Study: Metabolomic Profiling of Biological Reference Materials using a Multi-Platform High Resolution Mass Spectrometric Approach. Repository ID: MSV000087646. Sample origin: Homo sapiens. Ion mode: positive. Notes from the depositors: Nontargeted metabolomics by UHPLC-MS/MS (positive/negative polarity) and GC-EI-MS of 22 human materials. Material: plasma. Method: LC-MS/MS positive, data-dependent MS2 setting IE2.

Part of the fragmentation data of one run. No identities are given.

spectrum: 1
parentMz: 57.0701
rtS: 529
productMz: [53.0025]
rel: [9999]

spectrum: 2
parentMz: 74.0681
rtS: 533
productMz: [56.0498, 56.0579, 57.0338, 59.5213, 68.5264, 69.0268, 71.0292, 72.0277, 74.0680]
rel: [1867, 9999, 1257, 1816, 848, 518, 1435, 530, 3135]

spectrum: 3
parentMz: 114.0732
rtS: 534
productMz: [72.9371, 73.0467, 90.9476, 91.0572, 108.9582]
rel: [9999, 1070, 6323, 4289, 1517]

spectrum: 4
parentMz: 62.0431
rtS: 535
productMz: [54.9050, 59.5213, 62.0432]
rel: [351, 684, 9999]

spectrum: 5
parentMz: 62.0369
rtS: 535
productMz: [59.5214, 62.0369]
rel: [1713, 9999]

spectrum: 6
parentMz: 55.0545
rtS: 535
productMz: [51.0233, 53.0025, 53.0389, 55.0545]
rel: [158, 1753, 3667, 9999]

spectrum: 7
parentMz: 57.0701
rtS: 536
productMz: [53.0024]
rel: [9999]

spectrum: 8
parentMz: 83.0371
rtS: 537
productMz: [55.0545, 58.9981, 60.0217, 69.0268, 71.0291, 72.0279, 72.0313, 77.0083, 80.0344, 81.0330]
rel: [4265, 517, 1214, 815, 9999, 2915, 535, 429, 4292, 1024]

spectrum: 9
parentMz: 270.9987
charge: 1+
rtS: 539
productMz: [73.0635, 100.0504, 101.0584, 129.0530, 180.0210, 190.0377, 224.9863, 225.0064, 256.9963, 270.9992]
rel: [3071, 2077, 1437, 2193, 3078, 6742, 867, 9999, 1622, 1014]

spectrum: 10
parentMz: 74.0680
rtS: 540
productMz: [55.9348, 56.0497, 56.0578, 57.0338, 58.9980, 59.5212, 60.0217, 68.5264, 71.0291, 72.0279, 74.0681]
rel: [468, 2533, 9999, 1078, 509, 2483, 682, 1589, 1658, 653, 2291]

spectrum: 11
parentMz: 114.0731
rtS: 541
productMz: [72.9371, 73.0467, 90.9475, 91.0572, 108.9581]
rel: [9999, 1175, 6479, 4960, 1687]

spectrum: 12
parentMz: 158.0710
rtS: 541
productMz: [89.9917, 97.0075, 106.9918, 125.0023, 131.0183, 131.0603, 158.0710]
rel: [408, 431, 548, 1742, 9999, 815, 3161]

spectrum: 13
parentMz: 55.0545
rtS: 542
productMz: [51.0232, 53.0025, 53.0389, 55.0545]
rel: [223, 1835, 3747, 9999]

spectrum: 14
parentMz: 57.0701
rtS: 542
productMz: [53.0026]
rel: [9999]

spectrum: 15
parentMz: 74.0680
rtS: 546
productMz: [56.0497, 56.0578, 57.0338, 57.0450, 59.5212, 60.0218, 68.5264, 71.0292, 74.0680]
rel: [2095, 9999, 1154, 453, 1658, 600, 1167, 941, 2697]

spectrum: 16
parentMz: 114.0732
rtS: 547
productMz: [72.9370, 73.0467, 90.9475, 91.0572, 108.9581]
rel: [9999, 1284, 7026, 5297, 1809]

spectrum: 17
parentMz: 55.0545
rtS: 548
productMz: [51.0232, 53.0025, 53.0389, 55.0545]
rel: [259, 1677, 4074, 9999]

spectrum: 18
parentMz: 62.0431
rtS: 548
productMz: [54.2139, 58.8459, 59.5213, 62.0432]
rel: [320, 308, 1559, 9999]

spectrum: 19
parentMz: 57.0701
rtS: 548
productMz: [53.0026]
rel: [9999]

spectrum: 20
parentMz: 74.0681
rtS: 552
productMz: [54.0423, 56.0497, 56.0578, 57.0338, 58.9123, 59.5213, 64.0878, 68.5264, 69.0268, 71.0291, 74.0681]
rel: [485, 2248, 9999, 1196, 498, 1463, 570, 1497, 687, 1142, 2424]

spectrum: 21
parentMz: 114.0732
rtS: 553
productMz: [72.9371, 73.0467, 90.9475, 91.0572, 108.9581]
rel: [9999, 1330, 6650, 5663, 1701]

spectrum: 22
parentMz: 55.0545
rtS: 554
productMz: [51.0232, 53.0025, 53.0389, 55.0545]
rel: [196, 1893, 3562, 9999]

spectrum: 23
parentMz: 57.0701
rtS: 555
productMz: [53.0025]
rel: [9999]

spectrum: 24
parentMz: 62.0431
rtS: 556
productMz: [51.6238, 54.1469, 55.9379, 59.5213, 62.0432]
rel: [327, 375, 377, 608, 9999]

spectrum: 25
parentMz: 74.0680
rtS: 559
productMz: [56.0497, 56.0578, 56.9921, 57.0337, 59.5213, 60.0217, 68.5264, 71.0290, 74.0681]
rel: [2272, 9999, 477, 956, 2808, 903, 1027, 1638, 2036]

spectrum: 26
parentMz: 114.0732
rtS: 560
productMz: [55.0545, 72.9371, 73.0467, 90.9476, 91.0573, 108.9582]
rel: [2391, 9999, 1359, 6640, 5776, 1726]

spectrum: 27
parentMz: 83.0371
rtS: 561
productMz: [55.0545, 60.0218, 62.0239, 69.0271, 71.0291, 72.0277, 77.0084, 78.0090, 80.0342, 81.0329]
rel: [5488, 832, 581, 581, 9999, 2754, 842, 489, 3857, 1876]

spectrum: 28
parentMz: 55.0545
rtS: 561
productMz: [51.0232, 53.0025, 53.0389, 55.0545]
rel: [245, 1976, 3776, 9999]

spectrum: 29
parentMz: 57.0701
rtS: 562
productMz: [53.0025]
rel: [9999]

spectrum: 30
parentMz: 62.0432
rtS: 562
productMz: [52.7066, 54.5509, 54.9861, 62.0432]
rel: [289, 303, 342, 9999]

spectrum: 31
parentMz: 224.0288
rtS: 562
productMz: [116.9664, 156.9969, 199.0442, 201.0607, 224.0289]
rel: [375, 732, 674, 398, 9999]

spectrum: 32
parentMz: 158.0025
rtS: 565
productMz: [76.9967, 97.0076, 97.0648, 106.9918, 111.9679, 115.9638, 116.9615, 125.0024, 134.9718]
rel: [707, 2522, 1409, 3589, 553, 630, 712, 9999, 467]

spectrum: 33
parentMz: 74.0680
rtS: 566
productMz: [50.0752, 54.0420, 56.0498, 56.0578, 57.0337, 59.5213, 67.0049, 68.5264, 71.0292, 74.0682]
rel: [496, 467, 2637, 9999, 1285, 2225, 548, 2198, 850, 2288]

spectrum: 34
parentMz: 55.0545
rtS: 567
productMz: [53.0025, 53.0389, 55.0545]
rel: [1891, 3818, 9999]

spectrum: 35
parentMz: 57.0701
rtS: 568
productMz: [53.0026]
rel: [9999]

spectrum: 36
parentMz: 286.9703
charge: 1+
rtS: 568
productMz: [69.0693, 92.0184, 104.1069, 252.7174, 252.8731, 276.9730, 286.9701]
rel: [518, 583, 879, 607, 682, 637, 9999]

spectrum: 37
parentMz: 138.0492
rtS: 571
productMz: [55.9346, 82.0731, 88.9681, 106.9787, 110.0599, 114.9705, 128.9505]
rel: [9999, 473, 2033, 495, 1020, 738, 9486]

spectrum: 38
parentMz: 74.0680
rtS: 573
productMz: [56.0497, 56.0578, 57.0337, 59.5213, 68.5264, 71.0291, 72.0279, 74.0680]
rel: [1823, 9999, 1121, 2664, 1619, 1831, 680, 2503]

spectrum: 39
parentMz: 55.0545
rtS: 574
productMz: [51.0233, 53.0025, 53.0389, 55.0545]
rel: [133, 1732, 3296, 9999]

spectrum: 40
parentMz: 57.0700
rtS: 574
productMz: [53.0025]
rel: [9999]

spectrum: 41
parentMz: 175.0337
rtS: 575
productMz: [67.0908, 88.9102, 129.0405, 130.0306, 133.9284, 151.9386, 175.0340]
rel: [557, 562, 612, 584, 603, 1745, 9999]

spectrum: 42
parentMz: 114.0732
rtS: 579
productMz: [69.0699, 72.9370, 73.0467, 90.9476, 91.0572, 108.9582]
rel: [1994, 9999, 1882, 6703, 7792, 1755]

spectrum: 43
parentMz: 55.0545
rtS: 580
productMz: [51.0232, 53.0025, 53.0389, 55.0545]
rel: [183, 1708, 4047, 9999]

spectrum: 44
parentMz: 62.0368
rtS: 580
productMz: [59.5212, 62.0368]
rel: [1691, 9999]

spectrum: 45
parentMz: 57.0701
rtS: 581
productMz: [53.0025]
rel: [9999]

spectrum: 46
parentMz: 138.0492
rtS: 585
productMz: [55.9346, 88.9684, 91.1130, 110.0601, 114.9707, 128.9505]
rel: [7875, 1841, 2372, 446, 751, 9999]

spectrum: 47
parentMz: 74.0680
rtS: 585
productMz: [54.0424, 56.0498, 56.0578, 57.0337, 59.5213, 68.5265, 74.0681]
rel: [571, 2891, 9999, 1380, 2631, 1416, 2444]

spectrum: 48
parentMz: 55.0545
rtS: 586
productMz: [53.0025, 53.0389, 55.0545]
rel: [1987, 3930, 9999]

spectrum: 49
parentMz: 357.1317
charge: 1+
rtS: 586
productMz: [86.0962, 190.0744, 198.0422, 208.0855, 216.0536, 234.0643, 252.0753, 276.1108, 283.1316, 301.1430, 329.1372, 347.1468, 357.1323]
rel: [435, 937, 405, 492, 4543, 9999, 552, 410, 657, 870, 650, 410, 2102]

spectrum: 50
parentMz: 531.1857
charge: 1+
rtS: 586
productMz: [158.0243, 202.0155, 203.0478, 214.0392, 231.0425, 232.0500, 246.0282, 257.0217, 272.1150, 282.1013, 285.0518, 296.0951, 300.1121, 302.3533, 303.0632, 372.0967]
rel: [585, 1243, 854, 1033, 1191, 9999, 829, 1081, 909, 7289, 7079, 668, 4958, 579, 2027, 4882]

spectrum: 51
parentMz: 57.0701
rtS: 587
productMz: [53.0025]
rel: [9999]

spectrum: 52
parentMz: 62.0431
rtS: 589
productMz: [52.9508, 59.5212, 62.0432]
rel: [348, 489, 9999]

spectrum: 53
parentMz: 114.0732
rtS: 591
productMz: [69.0699, 71.0290, 72.9371, 73.0467, 90.9476, 91.0573, 108.9582]
rel: [2859, 445, 9608, 2409, 6367, 9999, 1822]

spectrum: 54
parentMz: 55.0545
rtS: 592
productMz: [51.0233, 53.0025, 53.0389, 55.0545]
rel: [174, 2041, 4084, 9999]

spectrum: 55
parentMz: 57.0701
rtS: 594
productMz: [53.0025]
rel: [9999]

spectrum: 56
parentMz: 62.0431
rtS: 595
productMz: [58.0252, 59.5213, 62.0431]
rel: [460, 668, 9999]

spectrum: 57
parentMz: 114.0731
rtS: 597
productMz: [72.0807, 72.9370, 73.0467, 90.9475, 91.0572, 108.9581]
rel: [435, 9794, 2389, 6254, 9999, 1544]

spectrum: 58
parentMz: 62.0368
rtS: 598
productMz: [57.8860, 59.5213, 62.0368]
rel: [541, 1748, 9999]

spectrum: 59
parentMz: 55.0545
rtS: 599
productMz: [53.0025, 53.0389, 55.0545]
rel: [1948, 3706, 9999]

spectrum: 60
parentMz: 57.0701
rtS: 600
productMz: [53.0025]
rel: [9999]

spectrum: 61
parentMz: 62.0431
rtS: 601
productMz: [59.5213, 62.0431]
rel: [1175, 9999]

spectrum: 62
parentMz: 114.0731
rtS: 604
productMz: [71.0290, 72.9370, 73.0467, 90.9475, 91.0572, 108.9581]
rel: [508, 7826, 2741, 5058, 9999, 1412]

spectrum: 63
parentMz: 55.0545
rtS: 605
productMz: [51.0233, 53.0025, 53.0389, 55.0545]
rel: [184, 1916, 3767, 9999]

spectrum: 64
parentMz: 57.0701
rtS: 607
productMz: [53.0024]
rel: [9999]

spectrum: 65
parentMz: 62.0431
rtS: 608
productMz: [59.5212, 62.0432]
rel: [938, 9999]

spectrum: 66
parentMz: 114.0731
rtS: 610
productMz: [71.0291, 72.9370, 73.0467, 90.9475, 91.0572, 108.9581]
rel: [624, 7900, 2357, 5263, 9999, 1301]

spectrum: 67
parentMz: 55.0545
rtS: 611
productMz: [53.0025, 53.0389, 55.0545]
rel: [1898, 4116, 9999]

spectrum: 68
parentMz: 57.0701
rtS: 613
productMz: [53.0024]
rel: [9999]

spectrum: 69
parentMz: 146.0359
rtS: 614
productMz: [56.9651, 72.9370, 90.9477, 91.0541, 100.0475, 100.0752, 105.0698, 118.0649, 122.0189, 123.0227, 131.9739]
rel: [2963, 5038, 5689, 3179, 6907, 8310, 6145, 9999, 8975, 5902, 4029]

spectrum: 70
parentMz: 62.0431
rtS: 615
productMz: [59.5212, 62.0432]
rel: [1074, 9999]

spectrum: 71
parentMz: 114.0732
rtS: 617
productMz: [71.0290, 72.9371, 73.0467, 90.9476, 91.0572, 108.9581]
rel: [585, 7441, 2544, 4870, 9999, 1187]

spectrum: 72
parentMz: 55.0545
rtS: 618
productMz: [51.0233, 53.0025, 53.0389, 55.0545]
rel: [167, 1788, 3642, 9999]

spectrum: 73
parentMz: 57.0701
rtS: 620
productMz: [53.0025]
rel: [9999]

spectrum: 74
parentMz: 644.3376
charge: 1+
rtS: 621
productMz: [104.1068, 184.0730, 644.3415]
rel: [1854, 9999, 2966]
